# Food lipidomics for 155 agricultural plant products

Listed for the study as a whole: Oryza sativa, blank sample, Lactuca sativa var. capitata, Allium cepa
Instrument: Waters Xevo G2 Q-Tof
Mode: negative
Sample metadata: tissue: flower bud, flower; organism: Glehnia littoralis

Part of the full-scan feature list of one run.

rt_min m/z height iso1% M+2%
1.72 341.0427 3.5e2 - -
1.72 144.9208 2.0e2 - -
1.72 223.8408 3.4e2 - -
1.73 148.0507 2.4e2 - -
1.73 305.9324 2.5e2 - -
1.74 162.8399 4.4e2 - -
1.74 107.0252 2.6e2 - -
1.74 600.3300 2.4e2 - -
1.75 134.0354 3.0e2 - -
1.75 324.7110 2.8e2 - -
1.75 123.0571 2.2e2 - -
1.76 136.0535 4.1e2 - -
1.77 142.8834 3.1e2 - -
1.77 299.8686 3.6e2 - -
1.77 124.0489 2.2e2 - -
1.77 299.2040 3.8e2 - -
1.78 133.0387 2.7e2 - -
1.79 322.7199 5.7e2 - -
1.80 341.0511 3.3e2 - -
1.80 200.8601 3.1e2 - -
1.80 144.8857 2.8e2 - -
1.81 257.8198 8.7e2 - -
1.81 597.3065 5.8e2 - -
1.82 199.8096 4.2e2 - -
1.83 160.8414 6.6e2 - -
1.83 381.2109 3.9e2 - -
1.83 144.8802 3.8e2 - -
1.84 322.7112 5.8e2 - -
1.84 324.7188 3.0e2 - -
1.84 259.8141 2.1e2 - -
1.85 195.8140 8.2e2 - -
1.85 261.8920 5.6e2 - -
1.85 600.3350 3.0e2 - -
1.85 134.8926 2.0e2 - -
1.86 322.7156 5.6e2 - -
1.86 191.0196 2.6e2 - -
1.87 101.9331 3.0e2 - -
1.87 299.1977 2.2e2 - -
1.87 116.9302 2.2e2 - -
1.87 125.8746 2.6e2 - -
1.88 182.8403 2.2e2 - -
1.88 210.9500 4.1e2 - -
1.89 540.3340 8.6e2 - -
1.89 318.7169 5.4e2 - -
1.89 109.0429 6.8e2 - -
1.90 255.8233 7.8e2 - -
1.90 160.8436 5.8e2 - -
1.91 259.8150 3.6e2 - -
1.91 541.3422 3.4e2 - -
1.91 158.9747 8.6e2 - -
1.91 322.7120 6.1e2 - -
1.91 142.8820 5.2e2 - -
1.92 101.9371 5.7e2 - -
1.92 144.9251 3.9e2 - -
1.92 225.7938 2.3e2 - -
1.92 257.8205 8.4e2 - -
1.92 324.7177 2.9e2 - -
1.93 297.8680 3.1e2 - -
1.93 261.8905 6.3e2 - -
1.94 540.3336 9.4e2 - -
1.94 299.8642 3.7e2 - -
1.95 200.8592 2.7e2 - -
1.95 259.8170 2.0e2 - -
1.95 223.8418 4.3e2 - -
1.95 121.0420 3.0e2 - -
1.96 199.8044 5.3e2 - -
1.97 160.8420 6.9e2 - -
1.98 145.0534 4.0e2 - -
1.98 118.9245 5.1e2 - -
1.98 134.0352 3.6e2 - -
1.98 299.8697 3.1e2 - -
1.98 137.0096 2.8e2 - -
1.98 305.9415 2.5e2 - -
1.99 223.8403 2.3e2 - -
2.00 107.0283 2.5e2 - -
2.00 124.0525 3.1e2 - -
2.01 162.8402 4.4e2 - -
2.01 144.9199 2.5e2 - -
2.02 199.8064 6.2e2 - -
2.02 177.9025 2.2e2 - -
2.03 101.9385 4.5e2 - -
2.03 191.0181 3.6e2 - -
2.04 320.7155 8.3e2 - -
2.04 134.0375 3.2e2 - -
2.05 199.8097 3.6e2 - -
2.05 567.3496 6.3e2 - -
2.05 197.8143 3.5e2 - -
2.05 159.9781 3.5e2 - -
2.05 160.8424 3.3e2 - -
2.06 259.8167 6.0e2 - -
2.06 584.3450 3.4e2 - -
2.06 132.8681 2.7e2 - -
2.06 116.9315 2.0e2 - -
2.07 257.8183 8.0e2 - -
2.07 182.8405 6.1e2 - -
2.07 210.9494 3.4e2 - -
2.07 107.0253 2.8e2 - -
2.07 478.2946 9.4e2 - -
2.07 182.8370 3.7e2 - -
2.07 414.0476 3.3e2 - -
